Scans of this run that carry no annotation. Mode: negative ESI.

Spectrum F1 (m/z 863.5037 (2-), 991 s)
mz=60.9353 int=7520; mz=79.4382 int=2676; mz=82.6850 int=2624;
mz=121.0201 int=2829; mz=213.0155 int=10000; mz=255.9365 int=2815;
mz=302.2794 int=2785; mz=303.1610 int=2826; mz=316.1594 int=2596;
mz=435.0242 int=4922; mz=585.8232 int=3353; mz=609.6196 int=2691;
mz=701.5889 int=4826; mz=869.0095 int=2755

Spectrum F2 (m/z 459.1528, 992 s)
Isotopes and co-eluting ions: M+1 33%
mz=245.0911 int=10000; mz=459.1516 int=3171

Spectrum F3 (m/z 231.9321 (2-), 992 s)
mz=84.9378 int=2108; mz=99.9249 int=8296; mz=100.9327 int=3635;
mz=115.9199 int=5229; mz=116.9278 int=4248; mz=127.8696 int=3682;
mz=129.9357 int=3064; mz=142.9437 int=3132; mz=143.9514 int=4172;
mz=144.9228 int=2566; mz=175.9416 int=10000; mz=186.9342 int=4297;
mz=187.9417 int=5791; mz=215.9477 int=2306

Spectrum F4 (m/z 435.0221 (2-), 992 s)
mz=60.6478 int=73; mz=162.8381 int=63; mz=217.4354 int=123;
mz=217.4623 int=156; mz=327.0076 int=243; mz=328.9860 int=57;
mz=347.0129 int=243; mz=367.0210 int=69; mz=395.0047 int=80;
mz=415.0196 int=271; mz=435.0235 int=10000

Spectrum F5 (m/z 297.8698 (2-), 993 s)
mz=125.8727 int=326; mz=219.1021 int=542; mz=219.8456 int=4299;
mz=228.9038 int=379; mz=242.9196 int=354; mz=246.8692 int=2095;
mz=260.8851 int=3008; mz=261.8930 int=10000; mz=297.8715 int=327

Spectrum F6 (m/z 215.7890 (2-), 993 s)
mz=125.8725 int=10000; mz=126.8803 int=686; mz=157.8626 int=2605;
mz=170.8705 int=364; mz=194.9873 int=354; mz=219.0915 int=684

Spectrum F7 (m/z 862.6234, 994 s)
mz=60.9371 int=5209; mz=60.9401 int=7473; mz=61.9709 int=3857;
mz=213.0147 int=10000; mz=401.3767 int=3766; mz=403.3444 int=3956;
mz=587.3810 int=3658; mz=600.2136 int=3813; mz=608.3998 int=4656;
mz=615.8746 int=3923; mz=701.3938 int=6982; mz=775.6882 int=4304

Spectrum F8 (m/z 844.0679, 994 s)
mz=110.0177 int=1655; mz=115.9195 int=2251; mz=184.9750 int=1544;
mz=218.1729 int=10000; mz=625.5605 int=2115; mz=844.0676 int=3220

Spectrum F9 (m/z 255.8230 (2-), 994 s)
mz=219.8456 int=10000

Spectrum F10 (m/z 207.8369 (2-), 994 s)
mz=125.8725 int=5098; mz=127.8696 int=10000; mz=157.8626 int=1235;
mz=159.8598 int=2369; mz=161.8854 int=557; mz=162.8387 int=4236;
mz=163.8466 int=4314; mz=176.8587 int=313; mz=207.8391 int=397;
mz=216.4172 int=554

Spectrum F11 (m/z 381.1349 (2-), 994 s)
mz=60.7102 int=342; mz=60.7131 int=254; mz=71.6148 int=215;
mz=96.9593 int=593; mz=154.0530 int=805; mz=208.0757 int=1241;
mz=216.4105 int=1746; mz=216.4357 int=419; mz=240.0656 int=964;
mz=300.9904 int=359; mz=320.9936 int=317; mz=340.9837 int=1121;
mz=360.9957 int=691; mz=381.1340 int=10000

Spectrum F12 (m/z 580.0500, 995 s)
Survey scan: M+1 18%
mz=92.1153 int=63; mz=102.0093 int=57; mz=126.9011 int=57;
mz=157.9622 int=69; mz=219.0001 int=265; mz=367.0359 int=816;
mz=471.0324 int=60; mz=491.0449 int=114; mz=511.0469 int=71;
mz=540.0338 int=85; mz=559.0362 int=132; mz=560.0449 int=134;
mz=580.0505 int=10000

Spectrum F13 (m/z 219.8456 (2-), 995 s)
mz=125.8726 int=78; mz=129.8664 int=184; mz=143.8982 int=127;
mz=158.8854 int=117; mz=159.8938 int=238; mz=160.8417 int=2098;
mz=184.8766 int=85; mz=201.8353 int=250; mz=201.8792 int=75;
mz=202.8869 int=139; mz=219.8456 int=10000

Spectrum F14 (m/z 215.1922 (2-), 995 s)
mz=125.8725 int=10000; mz=126.8802 int=674; mz=127.8692 int=372;
mz=128.9950 int=801; mz=153.1282 int=511; mz=157.8626 int=2493;
mz=159.0423 int=612; mz=166.9922 int=1254; mz=167.0096 int=388;
mz=182.8596 int=2429; mz=194.9871 int=2263; mz=195.0070 int=559;
mz=197.1184 int=400; mz=219.1107 int=494

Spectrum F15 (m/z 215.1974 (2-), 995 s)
mz=122.8937 int=518; mz=125.8726 int=10000; mz=126.8802 int=779;
mz=128.9954 int=677; mz=153.1279 int=373; mz=157.8627 int=2317;
mz=159.0421 int=711; mz=166.9924 int=1265; mz=170.8703 int=486;
mz=182.8589 int=1979; mz=194.9879 int=2422; mz=195.0065 int=367;
mz=197.1185 int=324; mz=219.1156 int=983

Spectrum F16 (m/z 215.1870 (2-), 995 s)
mz=122.8935 int=387; mz=125.8725 int=10000; mz=126.8805 int=762;
mz=128.9955 int=599; mz=157.8626 int=3372; mz=159.0425 int=652;
mz=164.9953 int=408; mz=166.9922 int=1722; mz=170.8706 int=387;
mz=182.8585 int=2832; mz=194.9878 int=2556; mz=195.0073 int=507;
mz=197.1184 int=480; mz=219.0968 int=685

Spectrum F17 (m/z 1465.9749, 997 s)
mz=144.0270 int=5508; mz=322.6684 int=5288; mz=370.8580 int=6328;
mz=435.2736 int=6069; mz=709.1025 int=10000; mz=722.8829 int=6924;
mz=823.5700 int=5776; mz=1169.5162 int=6118

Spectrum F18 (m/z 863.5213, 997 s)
mz=60.9413 int=8119; mz=213.0148 int=10000; mz=704.5740 int=7888

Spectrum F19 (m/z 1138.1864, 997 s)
mz=275.0138 int=1495; mz=301.7101 int=2314; mz=704.5404 int=2329;
mz=704.7179 int=1550; mz=1138.1796 int=10000

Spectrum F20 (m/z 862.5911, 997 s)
mz=60.9354 int=10000; mz=99.9813 int=3180; mz=128.8776 int=3677;
mz=174.9875 int=3333; mz=213.0146 int=9776; mz=255.1337 int=3733;
mz=301.7072 int=6399; mz=702.1812 int=6300; mz=726.7704 int=4063

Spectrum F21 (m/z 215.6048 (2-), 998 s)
mz=125.8726 int=10000; mz=126.8803 int=751; mz=128.9948 int=418;
mz=157.8625 int=2869; mz=166.9917 int=592; mz=182.8602 int=786;
mz=194.9872 int=1095; mz=197.1181 int=331; mz=219.1089 int=675

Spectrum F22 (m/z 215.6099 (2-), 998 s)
mz=60.9376 int=458; mz=125.8725 int=10000; mz=126.8803 int=658;
mz=153.1278 int=329; mz=157.8627 int=2561; mz=166.9926 int=612;
mz=170.8712 int=357; mz=182.8589 int=513; mz=194.9875 int=1143

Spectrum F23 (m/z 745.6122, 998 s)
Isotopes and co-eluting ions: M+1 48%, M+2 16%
mz=52.1443 int=3108; mz=60.5768 int=5342; mz=169.1638 int=3459;
mz=175.6364 int=3813; mz=219.4028 int=10000; mz=268.0286 int=3242;
mz=292.3922 int=3616

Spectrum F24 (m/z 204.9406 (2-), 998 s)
mz=125.8725 int=3982; mz=157.8626 int=1022; mz=160.8417 int=1131;
mz=161.8495 int=1256; mz=162.8931 int=10000; mz=204.9406 int=2878;
mz=217.4125 int=319

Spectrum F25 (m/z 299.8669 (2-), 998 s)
mz=68.9949 int=468; mz=112.9849 int=1760; mz=187.9418 int=586;
mz=217.3986 int=992; mz=219.8458 int=1936; mz=221.8426 int=4163;
mz=228.9038 int=451; mz=242.9189 int=418; mz=246.8699 int=881;
mz=248.8664 int=1804; mz=260.8850 int=1105; mz=261.8931 int=5063;
mz=262.8821 int=2649; mz=263.8901 int=10000

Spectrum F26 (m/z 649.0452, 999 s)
mz=50.0784 int=104; mz=60.9383 int=334; mz=61.9844 int=114;
mz=200.7787 int=101; mz=213.0147 int=252; mz=347.0117 int=129;
mz=367.0159 int=227; mz=387.0259 int=301; mz=435.0239 int=1757;
mz=501.0104 int=118; mz=541.0217 int=117; mz=580.0527 int=251;
mz=629.0479 int=197; mz=649.0461 int=10000

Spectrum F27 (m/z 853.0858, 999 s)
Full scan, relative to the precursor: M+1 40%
mz=292.7820 int=2463; mz=349.9175 int=2289; mz=412.9266 int=2306;
mz=603.9741 int=2683; mz=689.5718 int=2045; mz=853.0844 int=10000

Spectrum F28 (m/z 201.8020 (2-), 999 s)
mz=141.8676 int=303; mz=159.8934 int=4307; mz=164.8358 int=10000;
mz=166.8328 int=2942; mz=201.8020 int=7988

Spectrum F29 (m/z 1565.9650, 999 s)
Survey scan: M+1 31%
mz=113.3312 int=840; mz=115.3960 int=856; mz=116.9887 int=818;
mz=122.4944 int=852; mz=168.5793 int=900; mz=215.3265 int=2159;
mz=215.3521 int=10000; mz=1405.9789 int=1052

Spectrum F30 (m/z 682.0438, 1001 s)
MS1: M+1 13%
mz=143.0109 int=2185; mz=213.0147 int=3916; mz=215.9893 int=3752;
mz=229.0085 int=484; mz=239.0112 int=635; mz=377.0225 int=350;
mz=380.1381 int=353; mz=453.0338 int=10000; mz=580.7210 int=368;
mz=628.1846 int=334; mz=650.0521 int=1207; mz=682.0433 int=4651

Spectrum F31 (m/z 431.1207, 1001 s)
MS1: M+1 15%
mz=57.0084 int=410; mz=125.0962 int=361; mz=143.0495 int=762;
mz=171.0563 int=590; mz=173.0580 int=4443; mz=199.0375 int=6411;
mz=215.9740 int=1707; mz=216.0076 int=568; mz=231.0100 int=959;
mz=231.0753 int=10000; mz=370.9918 int=474; mz=390.9902 int=1146;
mz=411.0050 int=1175; mz=431.1156 int=2063

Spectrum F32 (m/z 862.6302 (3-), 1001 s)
mz=862.0723 int=2230; mz=863.0684 int=10000

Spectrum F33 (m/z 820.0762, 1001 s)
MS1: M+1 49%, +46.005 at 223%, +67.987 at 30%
mz=60.9368 int=1348; mz=60.9399 int=2275; mz=66.0469 int=1130;
mz=141.0586 int=1102; mz=278.7360 int=1139; mz=321.8315 int=1184;
mz=649.5297 int=1323; mz=701.4833 int=1517; mz=820.0739 int=10000

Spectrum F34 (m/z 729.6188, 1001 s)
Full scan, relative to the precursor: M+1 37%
mz=60.9339 int=5166; mz=60.9367 int=5166; mz=108.0726 int=4546;
mz=110.9219 int=4038; mz=116.0182 int=3599; mz=301.7040 int=10000;
mz=701.3296 int=3516; mz=701.4684 int=5127

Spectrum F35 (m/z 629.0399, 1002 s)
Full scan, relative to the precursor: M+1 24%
mz=145.8667 int=119; mz=153.1682 int=124; mz=219.0145 int=390;
mz=219.0407 int=250; mz=354.8771 int=156; mz=416.0288 int=205;
mz=609.0308 int=269; mz=629.0396 int=10000

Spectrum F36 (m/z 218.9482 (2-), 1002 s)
mz=129.8670 int=958; mz=142.8976 int=1085; mz=154.9918 int=862;
mz=158.8927 int=1898; mz=159.8939 int=1187; mz=160.8419 int=10000;
mz=170.9878 int=1749; mz=174.9899 int=4152; mz=175.0379 int=840;
mz=178.9927 int=2440; mz=190.9929 int=1118; mz=198.9817 int=2504;
mz=198.9997 int=2733; mz=201.8358 int=1196

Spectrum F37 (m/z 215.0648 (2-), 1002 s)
mz=116.9952 int=537; mz=122.8941 int=712; mz=125.8726 int=10000;
mz=126.8808 int=634; mz=128.9953 int=1042; mz=153.1281 int=685;
mz=157.8625 int=2373; mz=159.0423 int=695; mz=166.9920 int=1925;
mz=182.8592 int=3975; mz=194.9877 int=3645; mz=195.0067 int=858;
mz=197.1191 int=497; mz=219.1375 int=750

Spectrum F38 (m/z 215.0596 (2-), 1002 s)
mz=60.8464 int=693; mz=60.8497 int=626; mz=125.8724 int=10000;
mz=126.8803 int=942; mz=128.9949 int=930; mz=153.1276 int=760;
mz=157.8625 int=2615; mz=159.0432 int=720; mz=166.9926 int=2546;
mz=174.9998 int=428; mz=182.8600 int=4358; mz=194.9876 int=3687;
mz=195.0063 int=593; mz=197.1174 int=1005

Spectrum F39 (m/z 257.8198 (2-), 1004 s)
mz=219.8455 int=4514; mz=221.8425 int=10000

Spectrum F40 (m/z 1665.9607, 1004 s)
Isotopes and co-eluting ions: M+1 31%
mz=116.4339 int=4678; mz=163.3127 int=5444; mz=173.2365 int=6064;
mz=228.1876 int=5259; mz=301.6489 int=8369; mz=380.7844 int=5703;
mz=711.9506 int=10000

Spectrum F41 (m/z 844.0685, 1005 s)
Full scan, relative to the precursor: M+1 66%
mz=100.9328 int=2524; mz=115.8581 int=2006; mz=218.1840 int=10000;
mz=623.5917 int=1974; mz=766.6093 int=2388

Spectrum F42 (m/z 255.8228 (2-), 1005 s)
mz=219.8456 int=10000

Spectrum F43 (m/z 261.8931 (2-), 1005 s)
mz=99.9250 int=1266; mz=153.8682 int=1242; mz=160.8417 int=8091;
mz=210.8920 int=935; mz=215.9552 int=1716; mz=219.8455 int=10000;
mz=223.8389 int=1991; mz=224.9089 int=840; mz=225.7992 int=1201;
mz=228.9028 int=2460; mz=242.9184 int=2085; mz=243.8098 int=1155;
mz=246.8694 int=4004; mz=261.8930 int=5181

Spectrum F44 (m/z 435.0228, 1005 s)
mz=60.9389 int=154; mz=231.0103 int=67; mz=306.9982 int=71;
mz=327.0051 int=225; mz=347.0116 int=223; mz=374.9915 int=164;
mz=395.0042 int=116; mz=415.0219 int=258; mz=435.0235 int=10000

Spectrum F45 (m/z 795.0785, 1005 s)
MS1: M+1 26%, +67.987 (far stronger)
mz=60.9354 int=6978; mz=61.0514 int=1924; mz=122.1483 int=1990;
mz=213.0152 int=2551; mz=357.1475 int=2084; mz=627.8467 int=2279;
mz=701.4845 int=2888; mz=747.4417 int=2418; mz=795.0745 int=10000

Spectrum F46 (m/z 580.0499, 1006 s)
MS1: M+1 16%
mz=68.9833 int=72; mz=178.2268 int=74; mz=194.2406 int=70;
mz=219.0001 int=319; mz=279.0258 int=80; mz=343.7027 int=73;
mz=367.0349 int=945; mz=491.0452 int=189; mz=559.0354 int=216;
mz=560.0426 int=277; mz=580.0507 int=10000

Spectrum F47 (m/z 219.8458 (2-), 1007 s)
mz=129.8662 int=194; mz=143.8981 int=120; mz=158.8854 int=112;
mz=159.8941 int=222; mz=160.8417 int=2136; mz=184.8761 int=104;
mz=187.8879 int=67; mz=201.8349 int=205; mz=201.8803 int=69;
mz=202.8868 int=133; mz=219.8456 int=10000

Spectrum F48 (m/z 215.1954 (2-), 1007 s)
mz=122.8934 int=334; mz=125.8725 int=10000; mz=126.8803 int=721;
mz=128.9949 int=621; mz=153.1281 int=338; mz=157.8627 int=2458;
mz=159.0420 int=429; mz=166.9923 int=1410; mz=170.8707 int=419;
mz=182.8595 int=2494; mz=194.9875 int=2021; mz=195.0060 int=350;
mz=197.1178 int=386; mz=219.1267 int=750

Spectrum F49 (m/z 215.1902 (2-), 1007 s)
mz=60.8449 int=449; mz=116.9942 int=422; mz=122.8931 int=419;
mz=125.8726 int=10000; mz=126.8806 int=818; mz=128.9955 int=881;
mz=153.1281 int=462; mz=157.8627 int=2632; mz=166.9922 int=1483;
mz=170.8703 int=529; mz=182.8593 int=2649; mz=194.9875 int=2566;
mz=195.0056 int=583; mz=197.1191 int=448

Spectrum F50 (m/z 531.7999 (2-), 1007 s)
mz=62.6751 int=1312; mz=99.9246 int=1561; mz=199.8513 int=1776;
mz=215.3597 int=10000; mz=215.3865 int=4597; mz=253.8094 int=1500;
mz=259.8726 int=1499; mz=267.7874 int=2266; mz=281.8041 int=2023;
mz=287.6598 int=1243; mz=325.7951 int=1414; mz=343.8042 int=4609;
mz=401.8097 int=8364; mz=413.8101 int=1440

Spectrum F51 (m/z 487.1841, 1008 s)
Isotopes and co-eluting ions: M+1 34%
mz=73.0397 int=7905; mz=85.0396 int=945; mz=173.0580 int=947;
mz=259.1068 int=10000; mz=301.7041 int=465; mz=487.1832 int=6484

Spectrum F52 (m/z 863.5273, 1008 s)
mz=60.9379 int=7611; mz=213.0149 int=10000; mz=381.2675 int=3520;
mz=494.8103 int=3426; mz=701.8610 int=4471

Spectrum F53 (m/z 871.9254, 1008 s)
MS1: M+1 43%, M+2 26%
mz=60.9384 int=6729; mz=60.9416 int=2598; mz=118.9576 int=2549;
mz=206.9981 int=2688; mz=207.8497 int=3513; mz=702.1141 int=3323;
mz=702.2303 int=3623; mz=871.9199 int=10000

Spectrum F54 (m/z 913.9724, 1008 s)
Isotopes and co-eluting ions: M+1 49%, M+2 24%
mz=68.9187 int=2571; mz=73.9090 int=2708; mz=138.8961 int=3057;
mz=213.9885 int=3315; mz=228.8188 int=3298; mz=301.7111 int=10000;
mz=461.9602 int=3267; mz=492.8602 int=3037; mz=708.8127 int=8003;
mz=790.2283 int=2783; mz=913.9613 int=9316

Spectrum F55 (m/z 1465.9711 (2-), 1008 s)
mz=301.7086 int=9775; mz=340.4149 int=2979; mz=708.8317 int=2756;
mz=708.9586 int=10000

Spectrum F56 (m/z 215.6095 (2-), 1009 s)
mz=125.8725 int=10000; mz=126.8803 int=790; mz=157.8625 int=3108;
mz=166.9926 int=778; mz=170.8703 int=424; mz=182.8606 int=697;
mz=194.9870 int=953; mz=219.1238 int=336

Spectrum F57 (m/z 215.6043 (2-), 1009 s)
mz=122.8932 int=332; mz=125.8725 int=10000; mz=126.8807 int=765;
mz=157.8626 int=2678; mz=159.0427 int=352; mz=166.9925 int=550;
mz=170.8704 int=509; mz=182.8596 int=722; mz=194.9874 int=1104;
mz=195.0057 int=326; mz=219.0964 int=496

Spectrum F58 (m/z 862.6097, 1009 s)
mz=60.9372 int=7039; mz=60.9403 int=4394; mz=77.0580 int=3164;
mz=95.1247 int=4047; mz=97.0889 int=3078; mz=126.9610 int=3061;
mz=140.9280 int=3017; mz=202.9103 int=4186; mz=213.0144 int=10000;
mz=314.7730 int=3822; mz=314.9738 int=3547; mz=326.2894 int=3331;
mz=701.5936 int=4122

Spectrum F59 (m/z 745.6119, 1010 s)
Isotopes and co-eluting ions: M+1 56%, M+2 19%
mz=60.6476 int=4719; mz=72.0851 int=2070; mz=172.4923 int=2140;
mz=217.4302 int=6543; mz=217.4570 int=10000; mz=284.4638 int=2344;
mz=301.6675 int=3359; mz=311.8048 int=2253; mz=365.5410 int=2404

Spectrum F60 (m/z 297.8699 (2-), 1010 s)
mz=217.4313 int=688; mz=219.8455 int=4087; mz=228.9036 int=341;
mz=242.9198 int=383; mz=246.8696 int=2122; mz=260.8852 int=2671;
mz=261.8929 int=10000; mz=297.8697 int=351

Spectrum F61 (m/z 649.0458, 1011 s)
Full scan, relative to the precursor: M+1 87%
mz=60.9373 int=231; mz=60.9403 int=158; mz=70.0816 int=112;
mz=213.0148 int=310; mz=303.3311 int=113; mz=327.0046 int=142;
mz=347.0112 int=294; mz=367.0178 int=255; mz=387.0253 int=172;
mz=397.4021 int=131; mz=435.0224 int=1858; mz=609.8132 int=122;
mz=629.0410 int=161; mz=649.0464 int=10000

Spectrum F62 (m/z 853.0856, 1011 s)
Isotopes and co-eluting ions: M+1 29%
mz=66.9524 int=1665; mz=143.1019 int=1809; mz=167.0092 int=1545;
mz=262.1758 int=1742; mz=516.9515 int=1697; mz=853.0891 int=10000

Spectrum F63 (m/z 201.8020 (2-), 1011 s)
mz=159.8933 int=4414; mz=164.8357 int=10000; mz=166.8328 int=3252;
mz=201.8020 int=8447

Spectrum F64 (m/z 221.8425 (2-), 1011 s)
mz=118.8989 int=127; mz=121.0286 int=163; mz=145.8985 int=144;
mz=154.9915 int=163; mz=161.8934 int=136; mz=162.8387 int=3123;
mz=176.8364 int=480; mz=176.9044 int=104; mz=177.0335 int=99;
mz=186.8734 int=103; mz=203.8317 int=219; mz=217.4002 int=210;
mz=217.4265 int=140; mz=221.8426 int=10000

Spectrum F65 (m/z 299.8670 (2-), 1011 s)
mz=68.9948 int=722; mz=112.9848 int=1655; mz=127.8694 int=420;
mz=187.9412 int=651; mz=217.4026 int=927; mz=219.8453 int=1913;
mz=221.8426 int=4053; mz=246.8702 int=857; mz=248.8663 int=1844;
mz=260.8856 int=1302; mz=261.8930 int=4680; mz=262.8820 int=2542;
mz=263.8901 int=10000; mz=299.8665 int=466

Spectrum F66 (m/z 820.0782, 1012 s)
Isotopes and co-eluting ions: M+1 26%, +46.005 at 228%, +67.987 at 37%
mz=60.9373 int=3215; mz=60.9404 int=1669; mz=147.0994 int=1606;
mz=701.9638 int=2129; mz=743.0654 int=1488; mz=820.0753 int=10000

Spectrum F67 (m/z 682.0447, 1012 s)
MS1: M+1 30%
mz=143.0106 int=1868; mz=213.0142 int=3560; mz=229.0097 int=659;
mz=239.0118 int=697; mz=257.0247 int=414; mz=298.0233 int=353;
mz=355.8315 int=329; mz=355.8799 int=331; mz=407.0346 int=353;
mz=410.7724 int=347; mz=453.0337 int=10000; mz=588.8828 int=383;
mz=650.0544 int=876; mz=682.0428 int=4656

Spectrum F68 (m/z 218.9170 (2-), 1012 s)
mz=129.8665 int=1223; mz=132.9900 int=905; mz=142.8972 int=930;
mz=157.8845 int=973; mz=158.8920 int=1431; mz=159.8929 int=1001;
mz=160.8417 int=10000; mz=170.9875 int=1510; mz=174.9894 int=4117;
mz=175.0369 int=948; mz=178.9922 int=1378; mz=190.9921 int=1154;
mz=198.9819 int=2398; mz=198.9998 int=2352

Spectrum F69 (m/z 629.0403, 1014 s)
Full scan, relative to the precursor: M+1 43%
mz=63.9334 int=143; mz=114.9389 int=127; mz=161.8409 int=148;
mz=185.9134 int=136; mz=219.1097 int=550; mz=260.9145 int=134;
mz=609.0340 int=363; mz=629.0396 int=10000

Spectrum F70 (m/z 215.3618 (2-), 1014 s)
mz=125.8725 int=10000; mz=126.8803 int=513; mz=128.9956 int=482;
mz=153.1278 int=375; mz=157.8627 int=2676; mz=159.0425 int=341;
mz=166.9924 int=880; mz=182.8592 int=1544; mz=194.9875 int=1575;
mz=195.0076 int=376; mz=197.1182 int=366; mz=219.1163 int=558

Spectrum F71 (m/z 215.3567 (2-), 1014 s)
mz=116.9952 int=339; mz=125.8725 int=10000; mz=126.8802 int=608;
mz=128.9949 int=656; mz=157.8627 int=2244; mz=159.0420 int=409;
mz=166.9919 int=1389; mz=167.0079 int=327; mz=182.8597 int=2053;
mz=194.9871 int=1738; mz=195.0068 int=462; mz=197.1191 int=377;
mz=219.1217 int=768

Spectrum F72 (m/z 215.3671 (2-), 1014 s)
mz=125.8725 int=10000; mz=126.8805 int=714; mz=128.9951 int=497;
mz=153.1280 int=335; mz=157.8625 int=2717; mz=159.0421 int=509;
mz=166.9925 int=1006; mz=170.8704 int=406; mz=182.8595 int=1730;
mz=194.9874 int=1655; mz=195.0067 int=356; mz=197.1173 int=367;
mz=219.0899 int=349; mz=219.1159 int=450

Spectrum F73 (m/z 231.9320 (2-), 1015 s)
mz=84.9376 int=2462; mz=99.9249 int=9307; mz=100.9328 int=4329;
mz=115.9200 int=6460; mz=116.9277 int=5776; mz=127.8695 int=4324;
mz=129.9356 int=3777; mz=142.9438 int=3733; mz=143.9513 int=4944;
mz=144.9232 int=2252; mz=147.9465 int=1892; mz=175.9415 int=10000;
mz=186.9343 int=5117; mz=187.9417 int=6753

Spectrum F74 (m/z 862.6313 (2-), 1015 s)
mz=60.9444 int=8892; mz=63.4320 int=2884; mz=91.5636 int=3416;
mz=99.8672 int=3128; mz=136.7800 int=3878; mz=181.9921 int=3327;
mz=213.0139 int=9573; mz=301.7148 int=5095; mz=309.8799 int=3304;
mz=367.0215 int=3667; mz=491.6343 int=3690; mz=601.0034 int=3500;
mz=710.9468 int=10000

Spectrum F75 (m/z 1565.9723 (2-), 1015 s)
mz=217.5019 int=6230; mz=217.5288 int=10000; mz=265.9670 int=2472;
mz=282.5817 int=2229; mz=339.5527 int=2308; mz=343.1833 int=2451;
mz=535.5626 int=2651; mz=747.5882 int=2761

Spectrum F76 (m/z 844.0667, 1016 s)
mz=157.1570 int=790; mz=215.9590 int=10000; mz=268.1195 int=847;
mz=745.5633 int=992

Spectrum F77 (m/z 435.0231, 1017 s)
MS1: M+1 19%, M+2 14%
mz=60.9386 int=157; mz=84.9434 int=58; mz=111.9500 int=55;
mz=148.0342 int=58; mz=164.8359 int=51; mz=233.0064 int=61;
mz=278.8094 int=56; mz=327.0075 int=251; mz=347.0104 int=192;
mz=374.9926 int=153; mz=395.0064 int=77; mz=415.0156 int=213;
mz=435.0236 int=10000

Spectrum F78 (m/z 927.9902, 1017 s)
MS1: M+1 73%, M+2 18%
mz=85.9815 int=1941; mz=105.0840 int=1858; mz=133.8950 int=1947;
mz=210.1858 int=1755; mz=215.0367 int=1934; mz=288.9234 int=2048;
mz=701.8509 int=2198; mz=877.8693 int=2280; mz=927.9810 int=10000

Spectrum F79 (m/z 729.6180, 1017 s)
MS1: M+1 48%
mz=185.1273 int=2686; mz=218.1439 int=10000; mz=312.3557 int=2957;
mz=448.2523 int=2571; mz=562.6403 int=3242

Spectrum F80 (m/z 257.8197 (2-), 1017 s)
mz=219.8455 int=4639; mz=221.8426 int=10000

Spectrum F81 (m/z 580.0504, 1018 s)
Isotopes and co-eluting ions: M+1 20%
mz=219.0010 int=365; mz=258.7827 int=65; mz=367.0360 int=963;
mz=367.9310 int=71; mz=459.2045 int=75; mz=471.0268 int=101;
mz=491.0453 int=184; mz=529.4827 int=85; mz=559.0379 int=179;
mz=560.0428 int=219; mz=580.0508 int=10000

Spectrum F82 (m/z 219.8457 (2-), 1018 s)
mz=129.8667 int=236; mz=143.8986 int=160; mz=158.8854 int=80;
mz=159.8932 int=232; mz=160.8417 int=2218; mz=184.8766 int=138;
mz=201.8353 int=235; mz=201.8799 int=92; mz=202.8872 int=128;
mz=219.8456 int=10000

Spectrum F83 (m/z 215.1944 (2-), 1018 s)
mz=116.9949 int=348; mz=122.8932 int=380; mz=125.8725 int=10000;
mz=126.8803 int=967; mz=128.9954 int=635; mz=153.1278 int=429;
mz=157.8624 int=2781; mz=159.0422 int=515; mz=166.9924 int=1164;
mz=182.8593 int=2412; mz=194.9876 int=2183; mz=195.0072 int=445;
mz=197.1180 int=471; mz=219.1122 int=657

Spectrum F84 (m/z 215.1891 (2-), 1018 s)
mz=60.5832 int=468; mz=122.8935 int=365; mz=125.8725 int=10000;
mz=126.8804 int=603; mz=128.9956 int=787; mz=153.1278 int=456;
mz=157.8626 int=2507; mz=159.0428 int=489; mz=166.9926 int=1367;
mz=182.8593 int=2678; mz=194.9874 int=2971; mz=195.0074 int=658;
mz=197.1204 int=348; mz=219.1172 int=1075

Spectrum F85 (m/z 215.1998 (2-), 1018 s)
mz=116.9949 int=366; mz=125.8725 int=10000; mz=126.8805 int=952;
mz=128.9952 int=423; mz=153.1281 int=389; mz=157.8627 int=2754;
mz=159.0425 int=484; mz=166.9925 int=1087; mz=170.8705 int=413;
mz=182.8601 int=1840; mz=194.9876 int=2047; mz=195.0067 int=381;
mz=219.0965 int=372; mz=219.1212 int=366

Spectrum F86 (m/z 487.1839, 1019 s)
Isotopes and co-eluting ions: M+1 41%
mz=73.0398 int=7485; mz=85.0399 int=694; mz=173.0582 int=966;
mz=187.9429 int=358; mz=218.1701 int=1224; mz=259.1069 int=10000;
mz=426.9831 int=395; mz=466.9895 int=352; mz=487.1837 int=6660

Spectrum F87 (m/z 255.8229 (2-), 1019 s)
mz=219.8456 int=10000

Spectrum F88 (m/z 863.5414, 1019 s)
mz=60.5751 int=3935; mz=68.3379 int=2612; mz=112.1650 int=2328;
mz=119.3781 int=2294; mz=213.0144 int=8974; mz=219.4159 int=10000;
mz=354.5591 int=2431; mz=409.6305 int=2277; mz=695.8215 int=2567

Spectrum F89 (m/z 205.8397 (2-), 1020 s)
mz=125.8725 int=10000; mz=157.8627 int=2477; mz=160.8417 int=2681;
mz=161.8495 int=2729; mz=162.8931 int=427; mz=164.8952 int=410;
mz=205.8404 int=349

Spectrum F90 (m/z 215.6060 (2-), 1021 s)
mz=122.8935 int=314; mz=125.8725 int=10000; mz=126.8806 int=579;
mz=128.9955 int=318; mz=157.8627 int=3066; mz=166.9924 int=519;
mz=170.8706 int=346; mz=182.8590 int=558; mz=194.9873 int=947;
mz=219.1022 int=604

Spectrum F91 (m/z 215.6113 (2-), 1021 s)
mz=60.5849 int=314; mz=125.8725 int=10000; mz=126.8801 int=735;
mz=128.9954 int=368; mz=153.1284 int=328; mz=157.8625 int=2408;
mz=159.0424 int=324; mz=166.9928 int=928; mz=170.8706 int=485;
mz=182.8609 int=878; mz=194.9870 int=1193; mz=195.0063 int=399;
mz=219.0150 int=955

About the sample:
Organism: Danio rerio
Instrument: Thermo Q Exactive HF-X Orbitrap
Sample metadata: material: muscle; genotype: tango2 mutant; time: 4 weeks; method: reversed phase C18, positive/negative switching, lipidomics; chromatography: Reversed phase; ACQUITY UPLC BEH C18 (100 x 2.1mm,1.7um)
Data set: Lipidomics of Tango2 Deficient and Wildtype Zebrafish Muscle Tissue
